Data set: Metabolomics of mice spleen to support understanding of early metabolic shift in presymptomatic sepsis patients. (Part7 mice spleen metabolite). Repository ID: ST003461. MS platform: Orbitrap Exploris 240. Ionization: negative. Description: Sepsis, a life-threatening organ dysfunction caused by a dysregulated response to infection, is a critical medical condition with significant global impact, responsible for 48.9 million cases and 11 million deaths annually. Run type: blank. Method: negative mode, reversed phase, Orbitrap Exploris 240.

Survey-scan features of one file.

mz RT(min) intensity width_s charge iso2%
161.046 5.53 3.2e4 47 - -
203.087 5.53 3.2e4 18 - -
201.071 5.53 3.1e4 5 - -
141.936 5.53 3.0e4 5 - -
287.088 5.53 3.0e4 5 - -
89.941 5.53 2.9e4 4 - -
260.096 5.53 2.7e4 3 - -
203.074 5.53 2.4e4 7 - -
289.050 5.53 2.3e4 3 - -
334.035 5.54 8.0e4 3 - -
367.027 5.54 6.9e4 3 - -
319.993 5.54 6.5e4 4 - -
609.913 5.54 5.5e4 5 - -
305.020 5.54 5.5e4 3 - -
306.010 5.54 5.0e4 3 - -
361.070 5.54 4.8e4 3 - -
277.060 5.54 4.4e4 3 - -
199.007 5.54 4.3e4 5 - -
324.006 5.54 3.5e4 3 - -
147.939 5.54 3.2e4 5 - -
203.087 5.54 2.3e4 13 - -
124.886 5.54 2.2e4 9 - -
339.838 5.55 8.6e4 8 - -
355.076 5.55 6.7e4 4 - -
453.954 5.55 5.0e4 3 - -
465.983 5.55 5.0e4 4 - -
454.027 5.55 4.0e4 3 - -
321.872 5.55 3.9e4 59 - -
341.836 5.55 3.4e4 7 - -
386.005 5.55 2.9e4 3 - -
110.976 5.55 2.2e4 4 - -
502.967 5.55 2.2e4 4 - -
134.988 5.56 9.2e4 237 - -
308.864 5.56 7.9e4 115 - -
199.887 5.56 4.6e4 8 - -
210.949 5.56 4.1e4 5 - -
204.897 5.56 4.1e4 8 - -
130.875 5.56 3.8e4 9 - -
168.875 5.56 2.6e4 11 - -
375.977 5.57 2.6e4 4 - -
197.940 5.57 2.2e4 9 - -
246.965 5.58 4.3e4 50 - -
257.819 5.59 8.4e4 66 - -
143.884 5.61 5.9e4 63 - -
157.863 5.61 4.6e4 7 - -
145.881 5.61 4.3e4 30 - -
130.936 5.61 3.7e4 6 - -
218.867 5.61 3.2e4 25 - -
124.891 5.61 2.7e4 24 - -
121.905 5.61 2.5e4 8 - -
463.793 5.61 2.4e4 5 - -
237.931 5.63 3.3e4 8 - -
495.791 5.63 3.2e4 20 - -
654.720 5.63 3.2e4 9 - -
180.879 5.63 2.7e4 9 - -
227.879 5.63 2.7e4 84 - -
451.791 5.63 2.4e4 32 - -
332.796 5.63 2.2e4 26 - -
226.900 5.64 6.8e4 50 - -
199.805 5.64 6.4e4 37 - -
171.879 5.64 5.0e4 86 - -
265.890 5.64 5.0e4 27 - -
169.907 5.64 4.3e4 23 - -
259.816 5.64 3.5e4 42 - -
179.842 5.64 3.0e4 9 - -
455.758 5.64 2.9e4 12 - -
134.895 5.64 2.6e4 4 - -
151.897 5.64 2.2e4 22 - -
234.856 5.64 2.2e4 6 - -
159.860 5.66 2.7e4 59 - -
257.857 5.66 2.4e4 50 - -
280.869 5.69 2.6e4 22 - -
667.705 5.70 2.3e4 15 - -
189.870 5.71 9.3e4 61 - -
153.913 5.71 7.3e4 37 - -
191.867 5.71 2.2e4 30 - -
599.717 5.74 2.9e4 75 - -
191.932 5.74 2.8e4 20 - -
228.897 5.74 2.6e4 9 - -
298.835 5.75 5.4e4 53 - -
175.942 5.76 2.2e4 14 - -
465.787 5.77 9.3e4 38 1 -
657.717 5.77 3.6e4 17 - -
500.784 5.77 3.5e4 17 - -
128.871 5.77 2.9e4 82 - -
322.767 5.77 2.3e4 14 - -
611.718 5.79 4.7e4 36 - -
263.866 5.79 4.0e4 30 - -
408.789 5.79 3.7e4 17 - -
262.858 5.79 3.3e4 30 - -
455.787 5.79 3.2e4 36 - -
181.907 5.79 3.0e4 15 - -
646.687 5.79 2.5e4 22 - -
340.836 5.80 3.2e4 41 - -
601.717 5.80 2.4e4 24 - -
257.913 5.81 8.1e4 49 - -
453.787 5.81 7.8e4 59 - -
498.785 5.81 4.3e4 36 - -
420.789 5.81 2.8e4 30 - -
463.792 5.81 2.6e4 29 - -
